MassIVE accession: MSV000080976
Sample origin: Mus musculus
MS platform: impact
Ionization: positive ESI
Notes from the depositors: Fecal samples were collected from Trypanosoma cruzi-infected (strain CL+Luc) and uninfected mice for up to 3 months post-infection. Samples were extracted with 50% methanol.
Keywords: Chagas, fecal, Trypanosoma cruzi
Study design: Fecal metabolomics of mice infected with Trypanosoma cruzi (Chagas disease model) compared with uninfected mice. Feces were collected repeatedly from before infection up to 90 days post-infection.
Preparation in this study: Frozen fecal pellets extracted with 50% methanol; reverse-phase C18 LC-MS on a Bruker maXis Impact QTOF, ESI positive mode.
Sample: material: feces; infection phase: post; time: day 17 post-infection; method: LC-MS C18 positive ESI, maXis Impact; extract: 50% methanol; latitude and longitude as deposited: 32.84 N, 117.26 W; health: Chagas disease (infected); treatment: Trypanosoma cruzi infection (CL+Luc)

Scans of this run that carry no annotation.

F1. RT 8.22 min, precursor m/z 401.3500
 m/z (Th) abundance
-------------------
   95.091         8
   97.070        62
  109.070       100
  109.106         9
  123.086        17
  135.122         9
  149.137         8
  161.137         8
  163.117         8
  177.131        10
  299.240        17
  365.323         9
  383.333        31
  401.345        39

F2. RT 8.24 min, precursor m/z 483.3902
 m/z (Th) abundance
-------------------
  187.042         2
  453.366         4
  481.264         2
  481.368        45
  483.383       100

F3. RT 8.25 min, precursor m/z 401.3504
 m/z (Th) abundance
-------------------
   81.076         8
   95.091         9
   97.070        66
  107.090         7
  109.070       100
  109.106         7
  121.106         9
  123.086        18
  135.122         8
  149.137         8
  177.131         8
  299.241        13
  365.323         7
  383.334        24

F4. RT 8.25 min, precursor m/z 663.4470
 m/z (Th) abundance
-------------------
   99.085        60
  117.097        82
  157.107        40
  175.137       100
  233.181        52
  375.203        50
  389.254        66
  433.244        41
  447.291        42
  491.282        43
  549.326        62
  563.382        46
  607.364        47
  661.460        98

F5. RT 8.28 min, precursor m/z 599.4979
 m/z (Th) abundance
-------------------
  109.105        16
  121.106        13
  135.122        15
  147.121        15
  217.197        23
  235.208        18
  261.224        24
  279.236       100
  280.238        19
  297.245        18
  596.714        34
  597.051        45
  597.382        36
  597.725        21

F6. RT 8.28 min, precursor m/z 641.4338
 m/z (Th) abundance
-------------------
   99.086        49
  117.096       100
  157.128        39
  175.137        81
  371.237        37
  389.215        83
  389.248        50
  447.263        44
  505.300        60
  581.375        49
  581.716        33
  612.415        58
  612.909        36
  621.382        36

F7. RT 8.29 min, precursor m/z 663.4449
 m/z (Th) abundance
-------------------
   99.087        25
  103.043        24
  117.097        54
  131.074        19
  157.123        19
  175.136        27
  233.178        32
  375.204        23
  549.332        20
  606.065        18
  660.095        32
  660.424       100
  660.760        30
  661.465        64

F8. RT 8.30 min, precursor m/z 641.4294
 m/z (Th) abundance
-------------------
   86.103        51
   99.087        57
  117.061        74
  117.096        99
  175.136       100
  233.178        56
  389.216        73
  389.250        73
  447.259        89
  447.292        62
  505.302        58
  612.418        96
  612.923        74
  621.380        55

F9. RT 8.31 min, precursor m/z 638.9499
 m/z (Th) abundance
-------------------
  117.060        52
  117.096       100
  175.138        59
  233.177        57
  313.202        48
  331.176        35
  389.214        49
  389.256        34
  447.258        38
  505.296        32
  563.339        40
  612.418        59
  612.918        33
  635.435        41

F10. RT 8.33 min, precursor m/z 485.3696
 m/z (Th) abundance
-------------------
  482.372        15
  483.382       100

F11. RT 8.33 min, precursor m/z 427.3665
 m/z (Th) abundance
-------------------
   81.076         5
  137.101         7
  145.106         5
  149.101        15
  163.117         7
  165.095       100
  166.099        13
  175.117         6
  177.096        10
  191.110        12
  203.109         9
  203.145         5
  205.128        14
  219.140         5

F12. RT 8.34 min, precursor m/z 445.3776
 m/z (Th) abundance
-------------------
   97.106         8
  109.069         8
  121.104        10
  123.120         9
  139.079         8
  149.100        11
  165.095       100
  166.098        10
  177.095        16
  191.111        15
  203.110        12
  205.127        22
  231.141        12
  427.357        13
